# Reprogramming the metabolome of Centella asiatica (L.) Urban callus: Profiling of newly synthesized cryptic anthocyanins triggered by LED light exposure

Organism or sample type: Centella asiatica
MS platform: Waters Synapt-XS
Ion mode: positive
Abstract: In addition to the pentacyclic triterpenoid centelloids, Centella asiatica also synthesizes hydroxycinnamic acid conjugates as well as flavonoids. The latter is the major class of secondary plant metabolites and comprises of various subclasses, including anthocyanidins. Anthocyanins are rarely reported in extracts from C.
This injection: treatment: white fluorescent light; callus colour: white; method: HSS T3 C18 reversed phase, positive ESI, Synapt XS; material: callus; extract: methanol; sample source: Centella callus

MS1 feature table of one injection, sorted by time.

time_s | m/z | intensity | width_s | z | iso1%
56 | 204.146 | 5.3e2 | 2 | - | -
56 | 304.171 | 5.1e2 | 2 | - | -
56 | 227.171 | 4.6e2 | 2 | - | -
56 | 334.183 | 4.4e2 | 1 | - | -
56 | 192.046 | 4.2e2 | 2 | - | -
56 | 213.141 | 4.1e2 | 2 | - | -
56 | 314.149 | 4.1e2 | 2 | - | -
56 | 280.159 | 4.0e2 | 2 | - | -
56 | 318.149 | 3.8e2 | 2 | - | -
56 | 438.155 | 3.7e2 | 2 | 1 | 29
56 | 154.060 | 3.4e2 | 1 | - | -
56 | 263.182 | 3.0e2 | 1 | - | -
56 | 446.181 | 2.8e2 | 2 | - | -
56 | 407.146 | 2.8e2 | 2 | - | -
56 | 451.137 | 2.8e2 | 2 | - | -
56 | 491.113 | 2.7e2 | 2 | - | -
56 | 194.130 | 2.6e2 | 2 | - | -
56 | 290.085 | 2.6e2 | 2 | - | -
56 | 218.120 | 2.6e2 | 1 | - | -
56 | 150.070 | 8.1e2 | 2 | - | -
56 | 190.085 | 7.0e2 | 5 | - | -
56 | 247.144 | 6.0e2 | 1 | - | -
56 | 344.119 | 4.8e2 | 2 | - | -
56 | 362.183 | 4.7e2 | 1 | - | -
56 | 220.097 | 3.9e2 | 3 | - | -
56 | 162.124 | 3.9e2 | 2 | - | -
56 | 259.108 | 3.5e2 | 3 | - | -
56 | 259.118 | 3.4e2 | 2 | - | -
56 | 304.134 | 3.3e2 | 2 | - | -
56 | 301.064 | 3.1e2 | 3 | - | -
56 | 356.184 | 2.9e2 | 2 | - | -
56 | 290.108 | 2.6e2 | 2 | - | -
56 | 447.175 | 2.4e2 | 2 | - | -
56 | 270.177 | 2.4e2 | 2 | - | -
56 | 407.063 | 6.3e2 | 2 | 1 | 32
56 | 261.072 | 2.8e2 | 1 | - | -
56 | 472.239 | 2.6e2 | 3 | - | -
56 | 213.102 | 2.6e2 | 2 | - | -
56 | 351.101 | 2.5e2 | 2 | - | -
56 | 393.109 | 7.3e2 | 3 | 1 | 25
56 | 230.129 | 7.0e2 | 2 | - | -
56 | 256.062 | 6.8e2 | 2 | - | -
56 | 263.106 | 6.2e2 | 3 | - | -
56 | 287.071 | 3.2e2 | 1 | - | -
57 | 148.069 | 8.1e2 | 3 | - | -
57 | 192.116 | 7.0e2 | 2 | - | -
57 | 247.182 | 6.9e2 | 2 | - | -
57 | 162.072 | 2.8e2 | 2 | - | -
57 | 619.171 | 2.4e2 | 1 | - | -
57 | 517.046 | 6.2e2 | 2 | - | -
57 | 247.185 | 5.5e2 | 3 | - | -
57 | 557.173 | 5.4e2 | 2 | - | -
57 | 501.071 | 3.8e2 | 2 | - | -
57 | 247.076 | 3.4e2 | 4 | - | -
57 | 490.222 | 3.1e2 | 2 | - | -
57 | 203.068 | 2.8e2 | 1 | - | -
57 | 595.132 | 8.0e2 | 6 | - | -
57 | 573.141 | 2.5e2 | 4 | - | -
58 | 252.990 | 4.2e2 | 5 | - | -
58 | 236.141 | 3.8e2 | 1 | - | -
59 | 250.056 | 2.9e2 | 4 | - | -
59 | 446.216 | 2.4e2 | 2 | - | -
59 | 461.237 | 5.1e2 | 3 | - | -
59 | 707.283 | 4.2e2 | 2 | - | -
59 | 723.247 | 3.7e2 | 1 | 1 | 46
59 | 236.139 | 2.6e2 | 2 | - | -
59 | 261.059 | 2.8e2 | 5 | - | -
60 | 557.160 | 6.3e2 | 7 | - | -
60 | 241.169 | 2.6e2 | 3 | - | -
60 | 558.156 | 2.5e2 | 2 | - | -
60 | 286.112 | 7.4e2 | 4 | 1 | 22
60 | 384.110 | 5.4e2 | 8 | 1 | 37
60 | 158.104 | 3.9e2 | 9 | - | -
60 | 189.174 | 3.0e2 | 7 | - | -
60 | 162.069 | 2.8e2 | 3 | - | -
60 | 393.105 | 4.3e2 | 4 | - | -
60 | 362.180 | 3.2e2 | 7 | - | -
60 | 915.270 | 2.8e2 | 5 | - | -
60 | 284.117 | 3.1e2 | 3 | - | -
60 | 723.234 | 2.7e2 | 4 | - | -
60 | 723.262 | 2.5e2 | 5 | - | -
61 | 210.074 | 3.6e2 | 4 | - | -
61 | 219.043 | 5.3e2 | 11 | - | -
61 | 482.063 | 3.6e2 | 9 | - | -
61 | 319.066 | 4.5e2 | 4 | - | -
61 | 189.171 | 2.7e2 | 3 | - | -
61 | 273.099 | 2.6e2 | 3 | - | -
61 | 381.161 | 2.5e2 | 3 | - | -
61 | 164.087 | 7.9e2 | 16 | - | -
61 | 176.132 | 7.5e2 | 12 | - | -
61 | 367.136 | 4.5e2 | 5 | - | -
61 | 214.086 | 4.2e2 | 4 | - | -
62 | 156.088 | 8.8e2 | 10 | - | -
62 | 543.171 | 7.7e2 | 9 | - | -
62 | 432.203 | 7.2e2 | 12 | - | -
62 | 490.213 | 5.8e2 | 7 | - | -
62 | 448.199 | 5.5e2 | 15 | - | -
62 | 482.071 | 4.1e2 | 3 | - | -
62 | 527.196 | 4.0e2 | 8 | - | -
62 | 343.153 | 2.6e2 | 4 | - | -
62 | 203.068 | 3.9e2 | 8 | - | -
62 | 525.200 | 3.1e2 | 3 | - | -
62 | 220.098 | 2.7e2 | 3 | - | -
62 | 176.115 | 4.9e2 | 3 | - | -
62 | 611.106 | 4.8e2 | 3 | - | -
62 | 533.194 | 4.4e2 | 9 | 2 | 44
63 | 234.115 | 3.0e2 | 4 | - | -
63 | 254.180 | 2.8e2 | 4 | - | -
63 | 354.635 | 2.3e2 | 6 | - | -
63 | 411.127 | 2.5e2 | 2 | - | -
63 | 354.136 | 6.0e2 | 4 | - | -
63 | 189.150 | 3.6e2 | 6 | - | -
63 | 525.208 | 3.2e2 | 7 | - | -
63 | 273.102 | 3.0e2 | 2 | - | -
63 | 146.176 | 2.8e2 | 14 | - | -
64 | 189.147 | 3.1e2 | 3 | - | -
64 | 263.040 | 2.5e2 | 2 | - | -
64 | 707.271 | 5.6e2 | 8 | 1 | 25
64 | 476.204 | 2.5e2 | 2 | - | -
64 | 723.258 | 2.3e2 | 3 | - | -
64 | 189.177 | 2.4e2 | 2 | - | -
65 | 211.568 | 2.8e2 | 7 | - | -
65 | 287.075 | 2.6e2 | 6 | - | -
65 | 277.124 | 2.5e2 | 3 | - | -
65 | 343.147 | 3.6e2 | 6 | - | -
65 | 186.090 | 2.4e2 | 10 | - | -
65 | 180.101 | 3.5e2 | 6 | - | -
65 | 281.090 | 3.4e2 | 6 | - | -
65 | 148.070 | 4.1e2 | 2 | - | -
65 | 384.110 | 3.9e2 | 7 | - | -
66 | 176.115 | 3.1e2 | 2 | - | -
66 | 499.154 | 2.4e2 | 5 | - | -
66 | 301.607 | 2.6e2 | 2 | - | -
66 | 289.075 | 2.5e2 | 2 | - | -
67 | 188.070 | 3.5e2 | 6 | - | -
67 | 234.113 | 2.5e2 | 1 | - | -
67 | 325.137 | 5.2e2 | 13 | - | -
67 | 363.096 | 2.3e2 | 4 | - | -
67 | 224.093 | 3.4e2 | 11 | - | -
67 | 189.147 | 2.7e2 | 3 | - | -
67 | 170.058 | 2.4e2 | 4 | - | -
68 | 226.028 | 4.7e2 | 4 | - | -
68 | 281.088 | 3.6e2 | 3 | - | -
68 | 203.066 | 3.6e2 | 10 | - | -
68 | 148.072 | 4.3e2 | 7 | - | -
68 | 289.080 | 2.3e2 | 7 | - | -
69 | 232.083 | 3.6e2 | 13 | - | -
69 | 461.235 | 3.4e2 | 3 | - | -
69 | 525.197 | 3.3e2 | 5 | - | -
69 | 499.140 | 2.6e2 | 4 | - | -
69 | 362.123 | 7.7e2 | 7 | 2 | 29
69 | 354.134 | 6.1e2 | 5 | 2 | 39
69 | 284.118 | 4.7e2 | 8 | - | -
69 | 203.576 | 2.6e2 | 7 | - | -
69 | 287.069 | 2.5e2 | 3 | - | -
69 | 271.097 | 2.3e2 | 1 | - | -
69 | 180.101 | 2.8e2 | 6 | - | -
70 | 286.114 | 3.2e2 | 4 | - | -
70 | 367.133 | 2.8e2 | 7 | - | -
70 | 146.103 | 4.6e2 | 4 | - | -
70 | 291.154 | 3.6e2 | 2 | - | -
71 | 490.214 | 4.4e2 | 5 | - | -
71 | 263.188 | 2.5e2 | 3 | - | -
71 | 211.566 | 2.4e2 | 6 | - | -
72 | 192.125 | 2.8e2 | 2 | - | -
72 | 176.130 | 4.6e2 | 2 | - | -
72 | 533.197 | 3.3e2 | 4 | - | -
72 | 219.148 | 2.7e2 | 2 | - | -
73 | 189.151 | 2.6e2 | 7 | - | -
73 | 211.565 | 2.4e2 | 6 | - | -
73 | 543.165 | 6.4e2 | 2 | - | -
73 | 527.197 | 3.1e2 | 3 | - | -
73 | 203.069 | 2.7e2 | 3 | - | -
73 | 286.109 | 2.7e2 | 2 | - | -
73 | 203.576 | 2.7e2 | 2 | - | -
74 | 364.091 | 3.1e2 | 2 | - | -
74 | 321.081 | 2.4e2 | 3 | - | -
74 | 192.120 | 3.1e2 | 2 | - | -
74 | 664.166 | 6.7e2 | 1 | - | -
74 | 247.193 | 4.2e2 | 1 | - | -
74 | 176.134 | 4.0e2 | 2 | - | -
74 | 286.171 | 3.1e2 | 2 | - | -
74 | 189.145 | 2.6e2 | 1 | - | -
75 | 441.138 | 3.3e2 | 2 | - | -
75 | 384.177 | 5.0e2 | 2 | 1 | 23
75 | 289.073 | 6.3e2 | 2 | - | -
75 | 263.105 | 4.3e2 | 2 | - | -
75 | 314.133 | 3.3e2 | 2 | - | -
75 | 454.183 | 8.8e2 | 2 | - | -
75 | 557.165 | 4.1e2 | 2 | 1 | 40
76 | 288.129 | 7.8e2 | 3 | 1 | 24
76 | 436.170 | 5.2e2 | 2 | - | -
76 | 216.036 | 4.0e2 | 3 | - | -
76 | 304.139 | 3.5e2 | 2 | - | -
76 | 290.102 | 2.6e2 | 2 | - | -
76 | 249.077 | 2.6e2 | 3 | - | -
76 | 366.128 | 7.7e2 | 2 | - | -
76 | 193.049 | 7.2e2 | 2 | - | -
76 | 154.062 | 5.0e2 | 1 | - | -
76 | 330.090 | 2.7e2 | 2 | - | -
76 | 285.118 | 2.5e2 | 2 | - | -
76 | 350.169 | 2.4e2 | 3 | - | -
76 | 216.108 | 8.7e2 | 1 | - | -
76 | 250.056 | 5.4e2 | 2 | - | -
76 | 446.183 | 5.4e2 | 2 | - | -
76 | 188.111 | 5.2e2 | 3 | - | -
76 | 275.155 | 4.5e2 | 2 | - | -
76 | 244.146 | 4.3e2 | 2 | - | -
76 | 252.125 | 4.2e2 | 2 | - | -
76 | 280.158 | 4.1e2 | 2 | - | -
76 | 406.169 | 3.9e2 | 1 | - | -
76 | 136.086 | 3.7e2 | 1 | - | -
76 | 277.121 | 3.4e2 | 2 | - | -
76 | 260.218 | 3.3e2 | 2 | - | -
76 | 448.181 | 3.3e2 | 2 | - | -
76 | 285.125 | 3.2e2 | 2 | - | -
76 | 343.194 | 3.0e2 | 2 | - | -
76 | 424.131 | 3.0e2 | 2 | - | -
76 | 322.205 | 3.0e2 | 2 | - | -
76 | 420.219 | 2.9e2 | 1 | - | -
76 | 344.120 | 2.9e2 | 2 | - | -
76 | 300.137 | 2.8e2 | 1 | - | -
76 | 123.052 | 2.8e2 | 1 | - | -
76 | 263.173 | 2.7e2 | 1 | - | -
76 | 386.136 | 2.7e2 | 2 | - | -
76 | 406.186 | 2.5e2 | 1 | - | -
76 | 302.156 | 2.4e2 | 4 | - | -
76 | 344.159 | 2.3e2 | 1 | - | -
76 | 328.149 | 8.8e2 | 2 | 1 | 27
76 | 147.055 | 8.3e2 | 1 | - | -
76 | 215.155 | 8.2e2 | 2 | - | -
76 | 362.116 | 7.5e2 | 3 | - | -
76 | 232.011 | 7.0e2 | 3 | - | -
76 | 196.111 | 7.0e2 | 2 | - | -
76 | 270.176 | 7.0e2 | 2 | - | -
76 | 213.139 | 6.1e2 | 2 | - | -
76 | 220.097 | 5.6e2 | 2 | - | -
76 | 355.234 | 5.4e2 | 2 | - | -
76 | 230.174 | 5.0e2 | 5 | - | -
76 | 245.096 | 4.9e2 | 2 | - | -
76 | 258.128 | 4.7e2 | 2 | - | -
76 | 248.053 | 4.4e2 | 2 | - | -
76 | 304.169 | 4.2e2 | 2 | - | -
76 | 260.180 | 4.2e2 | 1 | - | -
76 | 256.149 | 4.1e2 | 1 | - | -
76 | 204.149 | 4.0e2 | 2 | - | -
76 | 152.068 | 4.0e2 | 2 | - | -
76 | 277.102 | 3.8e2 | 1 | - | -
76 | 188.139 | 3.7e2 | 2 | - | -
76 | 346.075 | 3.4e2 | 2 | - | -
76 | 230.129 | 3.2e2 | 2 | - | -
76 | 242.083 | 3.2e2 | 2 | - | -
76 | 189.139 | 3.1e2 | 2 | - | -
76 | 467.116 | 3.1e2 | 2 | - | -
76 | 417.185 | 3.0e2 | 2 | - | -
76 | 212.112 | 2.8e2 | 2 | - | -
76 | 358.140 | 2.8e2 | 2 | - | -
76 | 346.148 | 2.8e2 | 2 | - | -
76 | 228.113 | 2.8e2 | 2 | - | -
76 | 236.192 | 2.8e2 | 1 | - | -
76 | 217.130 | 2.6e2 | 2 | - | -
76 | 348.089 | 2.4e2 | 3 | - | -
76 | 200.070 | 2.4e2 | 1 | - | -
76 | 610.244 | 2.3e2 | 2 | - | -
76 | 219.152 | 8.0e2 | 2 | - | -
76 | 307.108 | 7.2e2 | 3 | 2 | 27
76 | 438.006 | 5.2e2 | 2 | - | -
76 | 388.211 | 3.6e2 | 3 | - | -
76 | 615.085 | 3.2e2 | 2 | - | -
76 | 275.180 | 3.2e2 | 3 | - | -
76 | 408.063 | 3.1e2 | 2 | - | -
76 | 346.069 | 3.0e2 | 2 | - | -
76 | 286.126 | 3.0e2 | 2 | - | -
76 | 187.124 | 2.7e2 | 2 | - | -
76 | 194.097 | 2.5e2 | 3 | - | -
76 | 364.152 | 2.4e2 | 2 | - | -
77 | 437.999 | 3.5e2 | 2 | - | -
77 | 300.167 | 2.9e2 | 2 | - | -
77 | 224.152 | 5.1e2 | 3 | - | -
77 | 160.112 | 4.1e2 | 1 | - | -
77 | 366.137 | 5.4e2 | 3 | - | -
77 | 409.051 | 5.3e2 | 3 | - | -
77 | 557.155 | 5.1e2 | 1 | - | -
77 | 322.130 | 4.2e2 | 3 | - | -
77 | 287.073 | 2.9e2 | 3 | - | -
77 | 356.179 | 2.6e2 | 2 | - | -
77 | 259.112 | 7.2e2 | 2 | - | -
77 | 316.078 | 4.9e2 | 2 | - | -
77 | 615.182 | 3.2e2 | 2 | - | -
77 | 204.099 | 3.0e2 | 7 | - | -
78 | 201.103 | 7.4e2 | 2 | - | -
78 | 427.207 | 4.6e2 | 2 | - | -
78 | 220.057 | 3.2e2 | 3 | - | -
78 | 615.172 | 2.9e2 | 2 | - | -
78 | 424.125 | 2.7e2 | 1 | - | -
78 | 557.164 | 5.7e2 | 3 | - | -
78 | 208.079 | 4.7e2 | 2 | - | -
78 | 287.068 | 3.3e2 | 1 | - | -
78 | 166.100 | 3.1e2 | 2 | - | -
78 | 180.100 | 3.1e2 | 4 | - | -
78 | 244.098 | 3.0e2 | 2 | - | -
78 | 361.180 | 7.8e2 | 5 | - | -
78 | 324.111 | 5.8e2 | 2 | 2 | 27
78 | 261.062 | 3.8e2 | 2 | - | -
78 | 631.244 | 3.2e2 | 3 | 1 | 41
78 | 185.106 | 2.8e2 | 2 | - | -
78 | 324.156 | 6.8e2 | 2 | 2 | 41
78 | 325.137 | 6.3e2 | 4 | - | -
78 | 174.091 | 6.3e2 | 3 | - | -
78 | 228.092 | 4.5e2 | 2 | - | -
78 | 428.211 | 3.8e2 | 2 | - | -
78 | 391.117 | 3.5e2 | 1 | - | -
78 | 286.118 | 3.1e2 | 1 | - | -
78 | 148.069 | 2.9e2 | 2 | - | -
78 | 436.204 | 2.6e2 | 2 | - | -
78 | 248.605 | 2.5e2 | 2 | - | -
78 | 423.125 | 8.1e2 | 3 | - | -
78 | 276.122 | 6.9e2 | 2 | - | -
78 | 272.133 | 5.0e2 | 2 | - | -
78 | 309.113 | 2.8e2 | 2 | - | -
78 | 277.094 | 2.5e2 | 2 | - | -
79 | 232.101 | 4.8e2 | 3 | - | -
79 | 156.091 | 3.6e2 | 2 | - | -
79 | 287.071 | 3.3e2 | 3 | - | -
79 | 407.150 | 2.5e2 | 3 | - | -
79 | 392.143 | 3.0e2 | 2 | 1 | 40
79 | 247.147 | 6.5e2 | 2 | - | -
79 | 402.193 | 3.2e2 | 2 | - | -
79 | 221.108 | 7.9e2 | 2 | 1 | 23
79 | 214.086 | 7.7e2 | 3 | - | -
79 | 280.113 | 2.8e2 | 2 | - | -
79 | 287.077 | 2.5e2 | 2 | - | -
79 | 363.093 | 2.4e2 | 3 | - | -
80 | 242.176 | 8.5e2 | 5 | - | -
80 | 438.148 | 4.1e2 | 2 | - | -
80 | 284.116 | 3.0e2 | 1 | - | -
80 | 325.132 | 3.3e2 | 2 | 1 | 31
80 | 194.143 | 7.2e2 | 2 | - | -
80 | 258.143 | 5.7e2 | 2 | - | -
80 | 292.187 | 3.2e2 | 2 | - | -
80 | 237.151 | 3.1e2 | 2 | - | -
81 | 371.267 | 6.2e2 | 3 | 1 | 25
81 | 195.129 | 7.1e2 | 2 | - | -
81 | 204.139 | 4.7e2 | 2 | - | -
81 | 156.089 | 2.9e2 | 9 | - | -
81 | 418.162 | 2.9e2 | 3 | - | -
81 | 310.118 | 7.2e2 | 6 | - | -
81 | 233.166 | 4.2e2 | 2 | - | -
81 | 289.068 | 2.5e2 | 3 | - | -
82 | 400.284 | 2.6e2 | 3 | - | -
82 | 280.116 | 2.5e2 | 3 | - | -
82 | 516.262 | 2.8e2 | 3 | - | -
82 | 220.098 | 2.9e2 | 3 | - | -
83 | 516.269 | 3.3e2 | 3 | - | -
83 | 319.174 | 5.0e2 | 2 | - | -
83 | 233.132 | 2.9e2 | 4 | - | -
83 | 364.189 | 2.6e2 | 4 | - | -
83 | 188.069 | 4.9e2 | 2 | - | -
83 | 364.184 | 2.7e2 | 2 | - | -
83 | 170.059 | 2.5e2 | 1 | - | -
84 | 366.136 | 3.1e2 | 7 | - | -
84 | 230.131 | 3.6e2 | 1 | - | -
84 | 188.074 | 3.7e2 | 2 | - | -
84 | 174.128 | 2.7e2 | 1 | - | -
85 | 174.125 | 2.9e2 | 3 | - | -
85 | 361.183 | 4.6e2 | 2 | - | -
85 | 557.159 | 2.6e2 | 7 | - | -
85 | 400.176 | 8.3e2 | 2 | 1 | 24
85 | 210.076 | 3.6e2 | 3 | - | -
85 | 252.164 | 6.8e2 | 3 | - | -
85 | 294.176 | 5.5e2 | 4 | 1 | 27
85 | 205.080 | 5.4e2 | 2 | - | -
86 | 315.142 | 3.6e2 | 2 | - | -
86 | 213.125 | 2.8e2 | 2 | - | -
86 | 196.112 | 2.6e2 | 2 | - | -
86 | 182.095 | 6.4e2 | 5 | - | -
87 | 201.101 | 4.4e2 | 2 | - | -
87 | 257.132 | 4.8e2 | 3 | - | -
87 | 185.106 | 4.5e2 | 2 | - | -
87 | 368.182 | 5.6e2 | 3 | - | -
87 | 516.266 | 2.4e2 | 3 | - | -
88 | 278.211 | 2.5e2 | 2 | - | -
88 | 228.187 | 8.1e2 | 3 | - | -
88 | 332.202 | 2.7e2 | 2 | - | -
88 | 230.131 | 3.4e2 | 2 | - | -
88 | 286.113 | 2.4e2 | 3 | - | -
88 | 214.086 | 2.9e2 | 3 | - | -
89 | 310.116 | 4.5e2 | 5 | - | -
89 | 436.224 | 2.4e2 | 3 | - | -
89 | 363.095 | 5.4e2 | 3 | - | -
89 | 153.114 | 5.1e2 | 3 | - | -
89 | 366.133 | 3.2e2 | 2 | 1 | 31
89 | 457.245 | 3.2e2 | 3 | - | -
89 | 412.209 | 4.6e2 | 2 | - | -
89 | 436.210 | 2.6e2 | 3 | - | -
90 | 422.241 | 5.1e2 | 4 | - | -
90 | 636.319 | 2.4e2 | 3 | - | -
90 | 436.217 | 2.5e2 | 2 | 1 | 26
90 | 362.184 | 2.8e2 | 2 | - | -
91 | 426.225 | 4.8e2 | 2 | - | -
